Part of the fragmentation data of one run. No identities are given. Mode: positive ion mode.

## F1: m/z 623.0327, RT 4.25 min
m/z: 269.9253, 289.9300, 331.9449, 351.9513, 393.9639, 395.9581, 413.9700, 415.9654, 455.9807, 457.9779, 475.9900, 477.9850, 478.9848, 540.0030, 541.0070, 558.0143, 623.0312
norm. int.: 4, 4, 10, 6, 16, 4, 10, 12, 12, 6, 14, 34, 4, 80, 8, 26, 100

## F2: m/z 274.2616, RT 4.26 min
m/z: 88.0478, 100.0485, 106.0604, 212.2198, 254.2310, 256.2502, 257.2555, 274.2602
norm. int.: 9, 3, 8, 7, 3, 21, 4, 100

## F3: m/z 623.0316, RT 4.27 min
m/z: 269.9237, 289.9301, 290.9155, 331.9445, 351.9511, 373.9552, 393.9642, 413.9682, 415.9661, 455.9821, 457.9787, 475.9892, 477.9845, 478.9813, 540.0038, 541.0054, 558.0141, 623.0310
norm. int.: 4, 5, 4, 10, 8, 5, 21, 14, 14, 15, 6, 20, 34, 5, 95, 11, 30, 100

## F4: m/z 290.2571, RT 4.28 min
m/z: 88.0473, 107.0656, 116.0447, 118.0610, 123.0191, 137.0725, 203.9428, 242.2330, 243.2362, 244.2403, 272.2513, 290.2563
norm. int.: 17, 4, 4, 8, 4, 4, 4, 100, 20, 4, 6, 45

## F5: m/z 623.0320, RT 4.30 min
m/z: 269.9238, 289.9303, 331.9429, 351.9515, 353.9459, 393.9640, 413.9712, 415.9670, 455.9821, 457.9794, 475.9903, 477.9858, 478.9808, 540.0036, 541.0056, 558.0158, 623.0320
norm. int.: 4, 6, 9, 7, 4, 19, 14, 11, 16, 6, 22, 40, 4, 88, 9, 28, 100

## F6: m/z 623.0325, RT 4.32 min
m/z: 289.9319, 291.9253, 331.9439, 351.9509, 393.9648, 413.9695, 415.9674, 455.9831, 457.9765, 475.9899, 477.9850, 540.0029, 541.0046, 558.0150, 623.0312
norm. int.: 5, 4, 9, 8, 16, 9, 12, 15, 5, 15, 33, 83, 8, 27, 100

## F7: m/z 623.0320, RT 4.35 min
m/z: 269.9240, 289.9325, 290.9162, 331.9456, 351.9521, 353.9471, 393.9633, 413.9699, 415.9668, 455.9821, 457.9775, 475.9895, 477.9850, 540.0046, 541.0051, 558.0131, 559.0169, 623.0321
norm. int.: 5, 6, 5, 9, 7, 4, 17, 10, 11, 16, 4, 16, 29, 89, 9, 25, 4, 100

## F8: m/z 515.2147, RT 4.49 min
m/z: 153.9850, 168.9717, 178.0256, 179.0285, 192.0427, 302.1600, 303.1598, 304.1746, 305.1728, 306.1884, 336.1659, 394.1742, 395.1778, 410.1896, 412.1839, 413.1870, 420.1542, 444.1741
norm. int.: 10, 9, 34, 10, 12, 32, 12, 60, 15, 11, 36, 84, 24, 11, 100, 29, 10, 13

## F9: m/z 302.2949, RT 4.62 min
m/z: 70.0339, 88.0469, 102.0664, 106.0582, 258.2605, 284.2849, 302.2943
norm. int.: 4, 4, 3, 9, 2, 12, 100

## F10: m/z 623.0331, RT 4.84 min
m/z: 269.9232, 289.9314, 291.9269, 331.9427, 351.9509, 353.9462, 393.9636, 413.9700, 415.9662, 455.9824, 457.9746, 475.9894, 477.9842, 540.0037, 541.0082, 558.0142, 623.0317
norm. int.: 5, 5, 4, 11, 8, 5, 21, 13, 15, 19, 5, 18, 30, 87, 9, 27, 100

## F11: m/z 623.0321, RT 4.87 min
m/z: 289.9316, 329.9490, 331.9436, 351.9506, 353.9471, 373.9553, 393.9632, 395.9618, 413.9691, 415.9667, 455.9830, 475.9904, 477.9865, 478.9830, 540.0039, 541.0071, 558.0148, 623.0324
norm. int.: 6, 4, 14, 9, 5, 5, 22, 5, 14, 12, 18, 19, 37, 5, 88, 9, 32, 100

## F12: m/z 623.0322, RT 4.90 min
m/z: 289.9313, 331.9445, 349.9551, 351.9517, 353.9480, 393.9635, 395.9608, 413.9710, 415.9655, 455.9824, 457.9796, 475.9893, 477.9860, 540.0035, 541.0056, 558.0157, 623.0330
norm. int.: 6, 11, 4, 7, 4, 20, 4, 14, 11, 15, 6, 19, 33, 77, 8, 26, 100

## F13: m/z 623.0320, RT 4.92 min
m/z: 125.9669, 289.9327, 331.9439, 333.9387, 351.9518, 353.9473, 393.9650, 413.9694, 415.9678, 455.9833, 457.9773, 475.9907, 477.9851, 540.0041, 541.0073, 558.0147, 623.0322
norm. int.: 5, 6, 9, 4, 9, 4, 17, 11, 11, 18, 5, 18, 35, 89, 8, 30, 100

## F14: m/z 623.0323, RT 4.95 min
m/z: 125.9683, 289.9308, 329.9478, 331.9436, 351.9525, 393.9635, 413.9709, 415.9666, 455.9828, 457.9776, 475.9905, 477.9857, 478.9861, 540.0041, 541.0069, 558.0155, 623.0308
norm. int.: 4, 7, 4, 7, 7, 19, 14, 9, 16, 5, 18, 33, 4, 79, 7, 26, 100

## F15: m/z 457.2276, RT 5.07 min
m/z: 120.9416, 137.0654, 194.9843, 337.2648, 338.2699, 359.2478, 377.2585, 439.2202, 440.2218, 457.2283
norm. int.: 15, 5, 27, 46, 22, 13, 10, 13, 10, 100

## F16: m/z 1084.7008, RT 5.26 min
m/z: 283.2729, 300.2787, 662.6086, 663.6122, 664.6125
norm. int.: 3, 6, 100, 41, 13

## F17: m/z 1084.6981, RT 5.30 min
m/z: 282.2679, 300.2744, 662.6119, 663.6107, 664.6203
norm. int.: 4, 5, 100, 43, 11

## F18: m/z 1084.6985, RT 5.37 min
m/z: 282.2726, 300.2733, 644.5928, 662.6114, 663.6125, 664.6139, 665.6285
norm. int.: 4, 8, 3, 100, 54, 14, 6

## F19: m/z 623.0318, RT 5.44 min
m/z: 125.9680, 289.9312, 331.9448, 351.9513, 373.9539, 393.9644, 413.9707, 415.9652, 455.9832, 457.9775, 475.9890, 477.9857, 478.9863, 540.0045, 541.0054, 558.0138, 623.0324
norm. int.: 4, 5, 10, 7, 4, 19, 12, 13, 16, 5, 20, 32, 4, 93, 9, 27, 100

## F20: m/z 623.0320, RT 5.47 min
m/z: 269.9219, 289.9306, 291.9253, 331.9456, 351.9495, 393.9642, 395.9602, 413.9703, 415.9666, 455.9819, 457.9808, 475.9893, 477.9850, 478.9846, 540.0039, 541.0081, 558.0145, 623.0319
norm. int.: 5, 4, 5, 12, 7, 24, 5, 11, 14, 19, 6, 22, 36, 5, 93, 10, 32, 100

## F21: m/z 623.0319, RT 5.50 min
m/z: 269.9226, 287.9326, 289.9328, 331.9432, 351.9516, 393.9648, 413.9712, 415.9668, 455.9824, 457.9784, 475.9880, 477.9847, 540.0039, 541.0084, 558.0145, 623.0326
norm. int.: 4, 4, 6, 8, 7, 16, 13, 11, 15, 6, 20, 34, 86, 9, 33, 100

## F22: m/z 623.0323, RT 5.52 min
m/z: 289.9309, 331.9433, 351.9514, 353.9484, 393.9648, 395.9594, 413.9713, 415.9676, 455.9827, 475.9894, 477.9848, 478.9840, 540.0034, 541.0042, 558.0140, 559.0149, 623.0318
norm. int.: 7, 9, 8, 4, 17, 5, 13, 12, 18, 21, 34, 5, 94, 12, 29, 5, 100

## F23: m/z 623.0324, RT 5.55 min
m/z: 125.9679, 269.9252, 289.9323, 331.9440, 351.9514, 353.9477, 393.9633, 413.9718, 415.9660, 455.9831, 457.9802, 475.9901, 477.9854, 478.9859, 540.0034, 541.0048, 558.0161, 623.0312
norm. int.: 5, 5, 5, 10, 10, 6, 22, 15, 15, 21, 5, 20, 42, 5, 93, 9, 32, 100

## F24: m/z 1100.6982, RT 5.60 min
m/z: 184.0513, 351.3128, 599.5156, 600.5127, 660.5912, 661.5911, 662.6143, 663.6084, 678.6061, 679.6042, 680.6149, 680.6566, 681.6649, 741.4479
norm. int.: 10, 6, 4, 4, 22, 12, 18, 8, 100, 41, 14, 12, 4, 4

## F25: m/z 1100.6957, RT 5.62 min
m/z: 162.0263, 184.0552, 282.2734, 351.3235, 660.5931, 661.5975, 662.6073, 663.6135, 664.6145, 678.6040, 679.6090, 680.6158, 794.5402
norm. int.: 5, 3, 3, 5, 27, 9, 13, 7, 3, 100, 45, 14, 3

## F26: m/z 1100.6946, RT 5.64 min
m/z: 282.2661, 300.2831, 351.3142, 660.5964, 661.5967, 662.6096, 663.6147, 678.6074, 679.6093, 680.6108, 680.6683, 681.6279
norm. int.: 4, 8, 6, 29, 16, 27, 4, 100, 58, 21, 7, 4

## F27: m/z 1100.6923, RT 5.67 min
m/z: 265.2342, 300.2783, 351.3205, 660.5947, 661.5975, 662.6026, 663.6174, 678.6068, 679.6071, 680.6144, 680.6569
norm. int.: 3, 7, 8, 22, 10, 14, 7, 100, 44, 14, 11

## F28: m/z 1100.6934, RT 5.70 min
m/z: 300.2760, 351.3128, 352.3192, 660.5872, 661.5995, 662.6058, 663.6099, 678.6043, 679.6060, 680.6146, 681.6521
norm. int.: 7, 5, 4, 23, 16, 13, 7, 100, 44, 14, 4

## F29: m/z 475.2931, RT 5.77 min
m/z: 121.0755, 174.9932, 251.0331, 252.0348, 299.0641, 307.0983, 308.1024, 363.1639, 364.1687, 419.2299, 473.3538
norm. int.: 5, 4, 100, 19, 4, 85, 21, 85, 16, 7, 11

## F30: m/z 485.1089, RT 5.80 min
m/z: 80.9182, 175.9998, 184.9591, 485.1083
norm. int.: 5, 5, 7, 100

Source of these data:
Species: Ramaria claviramulata
Mass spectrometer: impact HD
Setting: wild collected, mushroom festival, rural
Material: mushroom fruiting body tissue
Extract: methanol
Project: Mount Pisgah Mushrooms 2019 Samples
Repository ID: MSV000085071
